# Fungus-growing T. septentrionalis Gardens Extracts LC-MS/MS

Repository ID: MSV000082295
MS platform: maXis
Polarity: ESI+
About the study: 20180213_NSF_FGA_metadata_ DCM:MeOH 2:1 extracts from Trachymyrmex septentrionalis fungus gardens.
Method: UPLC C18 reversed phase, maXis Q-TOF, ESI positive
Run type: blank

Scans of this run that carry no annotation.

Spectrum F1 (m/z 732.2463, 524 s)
# m/z|I(rel)
99.120|9
127.161|5
163.150|5
166.064|5
166.091|8
167.049|6
184.070|70
185.075|8
209.118|7
253.289|6
264.242|4
265.176|8
306.282|9
337.276|12
339.292|26
355.060|5
371.094|5
399.050|6
420.285|4
430.087|6
530.473|6
564.386|5
568.212|5
587.066|6
589.553|100
590.562|77
590.620|8
591.514|12
591.570|21
592.528|14
667.836|5
699.436|6
719.503|5
728.497|8
729.514|5
730.571|5

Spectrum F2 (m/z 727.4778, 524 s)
# m/z|I(rel)
120.966|8
135.118|8
184.074|57
190.902|13
197.089|9
210.251|4
225.044|5
306.269|10
309.318|5
311.052|5
320.288|8
337.104|12
338.278|4
355.070|13
356.068|8
369.788|4
418.989|6
420.993|6
424.317|7
429.087|5
438.907|5
454.693|6
457.280|10
468.337|12
561.493|5
575.501|5
587.538|6
589.551|100
590.551|51
626.273|5
630.483|4
669.414|7
680.489|6
690.538|5
725.003|6
727.469|88

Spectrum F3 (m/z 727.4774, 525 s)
# m/z|I(rel)
148.063|10
150.061|10
164.009|14
170.196|10
173.111|8
184.070|21
185.077|8
223.063|7
263.239|11
281.163|10
309.194|9
309.321|7
327.328|10
338.278|13
339.279|10
425.295|8
479.295|8
485.092|11
530.497|7
538.450|10
559.940|7
585.526|13
587.495|8
588.538|14
589.551|100
589.775|18
590.349|11
590.550|31
624.036|8
626.981|7
629.575|15
657.242|7
686.037|8
707.432|7
724.124|7
725.526|9

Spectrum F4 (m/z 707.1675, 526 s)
# m/z|I(rel)
150.133|14
176.991|11
184.069|33
185.076|26
239.238|11
251.051|10
267.996|10
268.985|11
273.144|10
277.222|9
282.054|10
285.007|17
286.011|11
297.082|11
299.080|11
299.202|12
301.062|10
302.153|11
308.280|11
313.266|9
327.086|15
342.988|21
355.067|11
356.070|27
358.062|12
372.102|11
390.176|9
430.090|10
453.221|35
454.224|11
563.504|11
579.359|61
580.380|16
705.501|18
705.596|16
707.164|100

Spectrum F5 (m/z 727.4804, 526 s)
# m/z|I(rel)
121.082|5
124.015|8
127.149|11
167.053|7
183.209|7
184.077|16
193.196|7
197.226|9
234.223|6
335.147|7
337.281|13
339.294|5
340.302|7
344.763|4
345.202|7
355.068|6
359.194|6
367.995|7
381.357|7
384.728|5
418.112|8
423.020|5
427.440|4
460.937|4
498.402|7
515.302|5
536.956|5
561.108|4
575.479|6
585.516|5
587.538|11
589.554|96
590.544|11
630.398|7
723.445|5
727.471|100

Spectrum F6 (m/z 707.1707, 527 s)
# m/z|I(rel)
121.069|8
123.058|8
184.072|23
184.887|7
240.891|9
247.226|8
248.249|6
275.984|8
281.044|6
325.278|6
336.130|6
343.027|6
355.074|15
357.090|6
357.200|8
361.024|10
362.025|6
365.152|7
371.105|8
379.078|6
430.093|7
431.078|22
453.210|9
454.220|6
493.870|9
522.142|8
564.505|17
575.514|6
579.362|35
580.362|9
604.848|8
704.430|6
705.426|10
705.503|66
705.603|5
707.167|100

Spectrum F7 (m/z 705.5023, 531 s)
# m/z|I(rel)
115.084|11
127.006|9
135.118|22
146.913|9
148.068|9
184.074|100
185.076|23
218.090|12
226.044|10
231.993|8
264.274|11
284.819|13
286.004|10
297.077|18
305.014|10
325.025|10
327.073|22
328.076|19
341.016|10
357.072|9
363.344|16
371.265|9
445.106|12
446.132|12
447.316|10
449.143|9
453.217|60
505.072|10
563.431|14
563.538|8
565.461|9
579.362|54
580.341|10
581.378|14
703.109|10
703.573|13

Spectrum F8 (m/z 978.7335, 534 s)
# m/z|I(rel)
132.066|100
133.068|26
181.952|10
206.056|13
209.081|14
236.019|13
303.944|16
325.896|10
339.107|12
389.910|14
406.904|14
475.122|10
488.149|10
503.976|10
518.006|10
527.339|10
534.006|13
569.044|15
587.496|16
597.179|16
601.270|12
603.537|17
621.512|9
624.217|12
675.563|9
717.453|13
718.442|9
750.502|12
806.538|17
816.500|15
817.781|12
827.388|10
861.540|10
882.338|9
905.435|11
909.463|11

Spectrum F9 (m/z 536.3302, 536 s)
# m/z|I(rel)
105.071|23
147.124|13
207.034|9
209.031|11
225.045|22
227.040|8
253.042|100
253.989|10
254.045|9
255.049|11
265.018|11
271.148|12
281.039|8
282.284|57
282.319|11
291.802|11
299.063|8
309.108|72
310.090|10
310.111|9
327.107|10
351.947|10
363.780|22
364.171|8
365.167|22
366.173|24
367.176|13
404.121|9
406.311|10
408.783|24
421.232|8
428.802|16
499.282|11
517.289|10
533.496|10
534.537|9

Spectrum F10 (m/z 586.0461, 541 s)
# m/z|I(rel)
115.072|11
203.972|4
232.122|15
269.066|7
290.010|9
309.947|11
329.957|9
331.937|11
341.260|13
346.952|10
374.967|4
408.273|5
416.013|7
423.123|7
435.109|6
455.456|7
456.197|6
475.981|5
496.004|10
557.937|11
558.014|100
558.953|8
559.022|15
583.261|8
583.449|8

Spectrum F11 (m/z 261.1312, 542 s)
# m/z|I(rel)
129.073|8
144.092|4
174.083|8
183.100|12
201.094|10
203.109|8
217.120|5
229.876|9
261.128|100

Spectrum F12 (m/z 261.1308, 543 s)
# m/z|I(rel)
155.034|13
162.102|9
167.070|12
177.080|15
193.043|7
194.873|12
203.057|11
257.105|8
259.158|10
261.132|100

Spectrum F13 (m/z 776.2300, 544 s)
# m/z|I(rel)
149.045|6
167.057|5
184.073|9
207.030|5
223.065|36
224.067|4
225.045|11
226.042|5
239.094|5
267.001|11
268.001|5
281.051|20
282.053|12
285.014|23
286.011|4
297.079|7
299.064|35
300.066|6
341.016|16
342.018|6
355.071|100
355.128|4
356.071|39
357.070|17
359.030|30
360.030|9
361.035|6
371.103|23
373.087|5
375.079|4
415.036|6
429.092|18
430.090|6
431.085|5
447.114|4
575.500|5

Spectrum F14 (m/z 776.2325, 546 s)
# m/z|I(rel)
147.065|6
149.045|10
167.060|5
184.071|10
223.065|34
224.065|10
225.042|15
267.001|8
281.052|20
282.051|4
285.009|15
286.009|5
287.015|5
297.079|8
299.063|31
300.060|9
301.059|7
341.017|26
342.017|8
343.011|5
355.070|100
356.072|26
357.068|14
359.030|37
360.030|11
361.020|5
371.103|23
372.102|6
415.031|7
416.043|5
429.091|13
430.087|9
431.082|6
445.120|7
446.127|5
575.506|7

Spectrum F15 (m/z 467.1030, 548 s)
# m/z|I(rel)
209.020|11
225.042|10
284.042|11
299.059|9
332.812|9
355.382|8
450.807|8
465.418|5
467.102|100

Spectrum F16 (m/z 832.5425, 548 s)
# m/z|I(rel)
95.083|12
125.083|11
147.112|6
173.078|9
190.168|8
239.094|7
245.237|7
245.944|12
275.006|7
287.152|7
375.300|9
429.280|5
469.322|6
489.059|7
551.503|6
570.299|6
573.501|9
574.167|6
575.500|100
576.477|13
576.509|14
577.510|5
579.354|10
617.448|8
617.557|7
630.169|6
663.407|5
679.468|12
705.501|6
719.489|11
719.885|6
737.490|7
771.506|6
772.476|6
812.478|8
829.010|11

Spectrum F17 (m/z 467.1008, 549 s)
# m/z|I(rel)
111.118|4
147.063|2
153.952|2
161.131|3
172.119|3
209.025|2
209.205|3
245.095|3
282.052|3
284.022|4
291.082|2
300.051|2
325.979|2
329.168|2
342.031|3
343.016|3
344.020|1
367.806|3
403.108|2
415.807|2
424.980|2
431.076|2
467.102|100

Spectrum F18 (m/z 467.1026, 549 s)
# m/z|I(rel)
137.135|5
154.086|6
284.812|5
285.720|4
287.355|6
326.986|4
329.161|5
343.025|3
368.307|4
383.266|5
420.231|4
467.105|100

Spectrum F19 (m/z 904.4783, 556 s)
# m/z|I(rel)
104.105|20
142.950|15
164.007|12
230.137|13
249.108|14
283.017|14
288.974|12
305.983|100
307.877|12
309.060|15
373.103|15
415.043|19
437.221|14
449.104|21
506.111|11
546.670|13
571.383|19
606.281|12
619.314|13
624.242|15
635.462|18
636.378|17
695.400|13
717.455|12
733.902|14
735.468|15
736.435|13
738.505|15
741.478|20
746.554|12
758.457|16
759.461|21
798.381|13
819.520|13
901.572|13
904.479|29

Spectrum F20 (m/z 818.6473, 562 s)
# m/z|I(rel)
95.088|15
147.116|17
165.166|19
222.106|16
226.888|14
239.234|10
242.896|13
249.092|13
262.150|17
265.253|18
306.132|33
347.977|16
385.175|13
451.299|11
482.294|15
489.103|12
502.350|13
505.106|14
548.397|14
551.391|17
558.373|11
563.913|12
603.538|31
604.522|24
604.561|15
605.540|26
606.557|14
622.014|12
663.542|22
691.017|15
706.532|28
782.870|13
793.041|15
815.020|16
816.147|11
818.647|100

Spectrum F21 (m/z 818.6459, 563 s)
# m/z|I(rel)
133.101|11
137.133|14
162.105|13
194.114|9
207.028|10
216.007|12
262.139|10
263.148|12
282.053|9
284.808|11
288.116|9
306.125|30
339.287|23
345.200|9
352.127|10
427.913|9
436.272|13
446.267|13
530.382|19
548.380|21
562.169|15
576.497|11
578.984|9
594.385|19
604.526|13
605.545|20
608.070|19
622.024|21
662.526|10
703.337|10
706.523|54
706.753|14
707.523|24
732.503|14
815.366|13
818.648|100

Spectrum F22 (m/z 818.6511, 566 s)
# m/z|I(rel)
125.067|10
137.131|8
150.046|8
162.908|8
169.048|7
170.036|9
202.954|6
236.031|6
259.114|6
275.887|6
284.051|9
306.123|6
339.273|9
341.031|6
380.159|7
392.234|5
394.289|5
417.255|6
418.261|14
447.268|7
449.105|5
482.278|8
533.441|5
548.388|7
549.406|6
595.408|8
597.478|5
603.533|16
660.464|5
662.518|6
688.533|7
706.519|12
707.535|15
708.545|9
816.050|5
818.652|100

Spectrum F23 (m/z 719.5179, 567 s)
# m/z|I(rel)
108.085|11
137.133|16
147.120|11
177.144|9
184.074|9
192.902|11
263.248|12
313.306|9
319.202|14
327.086|40
328.074|9
350.827|9
355.142|14
372.163|9
388.086|10
441.207|9
447.762|12
453.221|18
461.142|10
467.234|29
512.991|9
549.484|12
551.265|12
551.319|10
573.485|15
574.491|10
575.501|100
576.495|18
577.517|11
593.404|12
595.476|10
602.518|10
621.475|11
716.392|12
717.433|9
719.511|19

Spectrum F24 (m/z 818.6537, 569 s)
# m/z|I(rel)
113.133|9
147.067|10
149.048|19
172.041|8
221.087|18
222.083|11
223.080|8
225.045|13
227.039|9
239.098|42
240.099|21
265.250|10
267.000|18
281.049|10
282.054|19
285.012|36
287.009|11
299.062|50
300.059|12
301.058|14
341.010|18
342.014|10
355.070|100
356.069|53
357.067|35
359.024|36
361.023|9
402.001|11
402.980|8
415.040|20
416.040|13
429.094|12
603.532|8
663.531|9
706.523|11
818.656|55

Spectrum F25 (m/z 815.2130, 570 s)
# m/z|I(rel)
147.066|15
149.045|17
150.045|6
167.056|20
207.033|15
221.085|33
222.084|6
225.042|21
226.043|5
239.095|49
240.094|10
266.999|25
267.999|10
281.051|42
282.050|11
285.010|33
286.012|7
299.060|57
300.063|17
301.059|7
303.022|5
326.973|6
341.019|18
342.017|6
344.980|11
355.071|100
356.072|34
357.066|19
358.067|5
359.028|17
360.028|6
361.025|5
400.988|13
415.037|19
416.040|9
429.086|10

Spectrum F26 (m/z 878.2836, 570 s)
# m/z|I(rel)
132.125|18
191.069|19
204.903|13
221.085|52
223.055|13
233.122|17
253.251|22
267.034|15
282.046|20
283.054|16
286.999|15
299.063|36
305.983|23
341.017|15
355.069|100
356.073|75
357.065|47
359.038|20
365.035|19
371.102|16
416.052|16
419.002|13
429.090|20
431.098|14
433.072|25
468.105|17
470.413|15
504.096|14
541.123|14
541.201|20
549.911|13
601.542|17
706.633|24
707.629|21
753.248|13
817.456|16

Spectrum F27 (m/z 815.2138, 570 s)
# m/z|I(rel)
147.065|13
149.044|18
167.056|12
207.032|5
221.085|30
222.087|6
225.043|21
239.094|47
240.097|10
241.091|5
267.000|22
281.051|46
282.052|12
283.046|6
285.010|30
286.014|8
299.061|69
300.058|13
301.054|10
326.969|6
341.019|16
342.023|14
343.012|4
344.979|12
355.071|100
356.071|42
357.068|21
359.028|30
360.031|11
400.982|10
415.037|22
416.039|9
417.037|6
418.997|7
429.092|10
503.108|5

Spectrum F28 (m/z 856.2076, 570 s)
# m/z|I(rel)
223.058|4
225.059|6
267.000|3
280.021|3
281.053|4
282.048|4
283.026|5
284.046|3
286.011|8
287.010|3
299.064|8
300.059|6
301.057|4
302.063|5
341.011|4
342.014|3
343.018|3
355.068|25
356.071|23
357.068|30
357.119|4
358.068|14
359.034|9
360.042|4
361.027|8
362.020|5
372.096|6
373.093|4
429.094|4
430.094|3
431.081|6
432.086|4
433.082|4
447.111|4
575.508|4
856.208|100

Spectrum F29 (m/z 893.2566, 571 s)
# m/z|I(rel)
95.086|11
149.043|24
167.063|18
191.064|9
221.089|19
223.060|12
223.080|9
266.998|17
281.051|25
282.055|11
285.008|21
285.961|8
286.008|8
293.897|9
299.059|27
300.069|12
301.068|10
339.026|8
341.023|26
355.071|100
356.067|46
357.078|29
359.023|25
360.028|22
371.100|25
373.095|9
406.176|11
415.043|11
416.034|14
429.093|18
430.101|20
445.105|12
447.130|10
504.124|9
511.188|10
730.816|9

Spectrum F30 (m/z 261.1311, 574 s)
# m/z|I(rel)
173.084|10
176.080|7
178.078|5
191.895|6
192.881|9
214.138|9
217.862|9
259.129|6
261.129|100

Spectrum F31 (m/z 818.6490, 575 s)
# m/z|I(rel)
113.116|9
149.040|24
151.073|9
181.119|9
222.085|14
261.112|10
287.009|11
299.063|17
306.134|9
307.149|13
324.136|12
332.237|9
334.117|16
355.065|44
359.022|9
360.029|12
361.027|11
380.215|9
415.042|9
418.270|9
431.108|10
433.094|11
469.235|9
471.102|9
530.368|11
575.506|15
591.192|9
594.407|15
595.428|11
603.523|9
604.536|15
606.544|12
662.547|9
706.524|29
737.528|10
818.656|100

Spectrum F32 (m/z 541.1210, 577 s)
# m/z|I(rel)
137.125|1
147.038|1
148.058|1
149.044|3
150.043|2
168.069|1
221.087|1
222.082|1
223.054|1
224.072|1
225.046|1
227.036|1
267.015|1
271.714|1
281.038|1
281.061|4
282.060|2
283.049|7
283.279|1
284.051|1
284.259|1
299.060|2
301.066|7
303.059|1
304.054|1
328.976|1
339.184|2
343.012|2
344.205|1
344.977|3
345.981|1
348.983|1
359.029|1
361.089|1
415.027|2
541.120|100

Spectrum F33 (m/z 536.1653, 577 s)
# m/z|I(rel)
147.066|16
148.066|6
149.046|38
167.056|18
208.027|5
221.086|15
223.065|10
225.045|16
239.096|10
240.093|5
265.020|4
281.051|91
282.055|24
282.279|13
283.048|17
299.063|100
300.067|23
301.059|10
318.791|7
326.965|34
327.976|4
328.965|4
341.020|17
344.978|26
345.974|5
346.967|10
359.027|7
360.030|4
363.791|5
408.785|5
415.039|31
416.038|16
417.030|11
426.787|6
453.784|5
505.103|4

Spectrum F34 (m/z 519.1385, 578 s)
# m/z|I(rel)
147.066|24
148.067|8
149.045|46
149.139|5
150.037|5
167.055|20
169.054|7
191.146|5
206.036|5
221.090|6
221.114|7
225.042|20
226.073|5
227.032|6
230.007|6
239.096|5
253.733|7
281.052|65
282.057|9
283.047|8
284.023|7
285.019|5
298.104|6
299.061|100
299.162|5
300.067|25
301.058|20
326.968|39
327.965|8
328.960|13
342.011|11
344.976|16
345.980|6
361.027|5
388.384|6
416.046|6

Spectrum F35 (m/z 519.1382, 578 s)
# m/z|I(rel)
147.066|18
148.068|3
149.044|45
150.058|4
167.056|26
221.086|11
223.065|10
225.043|18
239.095|7
251.994|3
265.025|6
281.051|92
282.054|21
282.100|3
283.046|15
284.030|6
299.061|100
300.060|31
301.062|12
326.927|3
326.963|26
327.965|9
328.959|3
341.022|5
342.025|4
343.000|3
344.980|29
345.980|13
346.975|8
355.078|3
356.070|3
359.022|7
360.020|4
362.987|3
415.038|14
416.031|4

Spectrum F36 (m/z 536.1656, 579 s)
# m/z|I(rel)
147.066|29
149.045|44
150.046|8
151.037|6
167.056|31
168.055|8
207.033|8
221.084|8
223.065|17
225.042|15
226.043|5
239.094|12
265.022|5
267.000|6
281.052|100
282.051|27
282.278|7
283.045|17
284.032|4
285.007|5
299.064|98
300.065|33
301.060|18
326.968|38
327.966|7
328.966|5
341.022|16
342.018|6
344.979|21
345.981|9
346.982|6
359.029|23
360.033|4
415.040|28
416.037|15
417.026|5

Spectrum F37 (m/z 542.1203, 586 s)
# m/z|I(rel)
150.061|75
170.990|36
192.029|45
199.967|43
217.000|31
223.077|54
225.046|56
242.088|57
248.918|61
254.973|26
256.002|36
270.106|51
299.060|36
301.303|38
302.077|30
314.282|41
411.121|25
448.190|74
503.288|40
539.380|43
539.418|37
542.120|100

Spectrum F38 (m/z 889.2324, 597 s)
# m/z|I(rel)
147.066|27
149.046|44
167.057|37
207.031|29
221.087|48
222.085|13
225.042|79
226.039|9
239.093|100
240.100|14
241.093|20
266.998|18
267.991|13
281.048|39
282.055|13
285.011|46
299.060|39
300.063|31
301.055|15
339.040|10
341.015|66
342.013|29
343.018|12
355.068|78
356.067|23
357.063|19
359.028|83
360.019|18
361.023|27
401.997|18
415.034|13
416.039|12
419.000|13
429.088|76
430.094|17
431.083|15

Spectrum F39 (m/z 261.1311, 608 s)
# m/z|I(rel)
115.965|22
157.073|10
162.982|5
163.105|10
186.039|7
186.119|12
211.893|11
215.886|9
221.150|5
261.132|100

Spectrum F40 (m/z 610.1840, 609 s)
# m/z|I(rel)
147.065|10
149.044|15
167.054|14
168.056|3
221.085|31
222.085|7
223.085|5
225.042|7
239.094|31
240.102|4
266.998|21
268.000|6
268.985|5
281.051|26
282.049|6
285.008|34
286.010|8
299.061|46
300.061|5
301.060|5
326.960|6
341.018|4
344.972|6
355.070|100
356.070|35
357.067|19
358.070|6
373.082|3
400.987|14
401.981|5
402.977|4
415.032|11
416.037|3
417.035|3
418.995|13
489.043|4
